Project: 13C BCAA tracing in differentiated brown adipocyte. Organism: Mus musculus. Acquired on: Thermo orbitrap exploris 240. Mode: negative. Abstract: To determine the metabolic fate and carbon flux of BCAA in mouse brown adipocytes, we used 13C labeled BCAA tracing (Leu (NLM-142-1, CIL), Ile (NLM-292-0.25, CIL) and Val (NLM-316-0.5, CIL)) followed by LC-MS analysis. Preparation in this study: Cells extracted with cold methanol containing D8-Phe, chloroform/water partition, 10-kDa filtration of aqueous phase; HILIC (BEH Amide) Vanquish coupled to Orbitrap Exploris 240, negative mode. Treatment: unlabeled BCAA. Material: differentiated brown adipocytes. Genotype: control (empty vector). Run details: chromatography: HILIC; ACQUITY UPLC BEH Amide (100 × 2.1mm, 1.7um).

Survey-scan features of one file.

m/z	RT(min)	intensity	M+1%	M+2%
202.099	2.86	1.1e5	-	-
332.963	2.86	9.6e4	-	-
176.002	2.87	4.5e5	-	-
137.941	2.87	2.3e5	-	-
254.965	2.87	2.1e5	-	-
281.124	2.87	8.7e4	-	-
202.036	2.87	8.0e4	-	-
203.074	2.89	4.2e5	-	-
272.993	2.89	1.6e5	-	-
80.965	2.89	1.5e5	-	-
253.031	2.89	1.1e5	-	-
227.202	2.89	8.2e4	-	-
202.073	2.90	6.1e5	-	-
237.062	2.90	5.5e5	-	-
195.088	2.90	4.8e5	-	-
481.257	2.90	2.9e5	22	-
182.997	2.90	2.3e5	-	-
228.161	2.90	1.8e5	-	-
365.117	2.90	1.2e5	-	-
87.023	2.90	7.9e4	-	-
86.025	2.92	2.4e5	-	-
418.069	2.92	1.4e5	-	-
86.991	2.92	1.1e5	-	-
443.089	2.92	1.1e5	-	-
115.004	2.93	5.1e5	-	-
219.990	2.93	1.1e5	-	-
351.067	2.93	9.0e4	-	-
163.061	2.94	6.4e5	-	-
203.074	2.94	3.6e5	-	-
202.067	2.94	1.7e5	-	-
184.986	2.94	1.1e5	-	-
258.082	2.94	8.7e4	-	-
283.104	2.96	9.4e5	17	-
282.009	2.96	2.8e5	-	-
203.087	2.96	2.5e5	-	-
279.010	2.96	1.6e5	-	-
85.066	2.96	1.0e5	-	-
231.064	2.97	9.6e5	7	38
345.094	2.97	4.3e5	18	-
307.030	2.97	2.7e5	-	-
